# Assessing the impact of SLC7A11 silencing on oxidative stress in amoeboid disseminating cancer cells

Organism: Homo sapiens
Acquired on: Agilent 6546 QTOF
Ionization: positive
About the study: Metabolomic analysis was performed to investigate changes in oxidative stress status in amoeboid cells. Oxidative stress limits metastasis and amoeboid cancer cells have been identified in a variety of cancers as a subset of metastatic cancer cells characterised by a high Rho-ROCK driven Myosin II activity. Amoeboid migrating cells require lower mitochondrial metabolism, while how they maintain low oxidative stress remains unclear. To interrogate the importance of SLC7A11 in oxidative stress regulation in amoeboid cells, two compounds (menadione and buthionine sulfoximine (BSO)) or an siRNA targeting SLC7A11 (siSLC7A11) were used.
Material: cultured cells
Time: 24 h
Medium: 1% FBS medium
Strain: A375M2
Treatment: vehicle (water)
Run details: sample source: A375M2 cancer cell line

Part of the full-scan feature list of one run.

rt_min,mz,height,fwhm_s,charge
3.62,727.928,1.8e4,8,-
3.62,595.929,1.4e4,5,-
3.62,749.909,1.3e4,5,-
3.62,216.897,9.4e3,11,-
3.62,721.912,8.5e3,11,-
3.62,771.888,7.3e3,4,-
3.62,892.289,7.3e3,8,1
3.62,506.955,7.1e3,8,-
3.62,302.880,6.5e3,9,-
3.62,574.946,6.3e3,11,-
3.62,643.925,6.0e3,9,-
3.62,1096.905,5.9e3,5,-
3.64,1058.958,2.4e4,5,1
3.64,1036.975,2.1e4,5,1
3.64,335.094,2.1e4,6,1
3.64,1014.996,1.4e4,5,1
3.64,1080.937,1.3e4,5,1
3.64,705.945,1.2e4,6,-
3.64,280.898,1.2e4,8,-
3.64,1074.925,1.1e4,5,1
3.64,707.923,1.1e4,9,-
3.64,115.050,1.0e4,7,-
3.64,1052.941,9.7e3,7,1
3.64,729.904,9.1e3,9,3
3.64,376.918,8.2e3,9,-
3.64,639.070,7.2e3,4,-
3.64,661.052,6.7e3,4,-
3.64,1102.925,5.9e3,5,-
3.64,296.862,5.8e3,10,-
3.65,146.117,3.3e4,5,1
3.65,1052.952,1.1e4,7,1
3.65,957.010,9.2e3,4,-
3.65,410.025,8.7e3,6,-
3.65,1038.955,7.6e3,5,-
3.65,314.963,6.1e3,6,-
3.65,1060.936,5.5e3,6,-
3.67,549.970,2.1e4,6,1
3.67,346.040,2.1e4,7,1
3.67,100.112,1.9e4,5,-
3.67,250.093,1.7e4,7,-
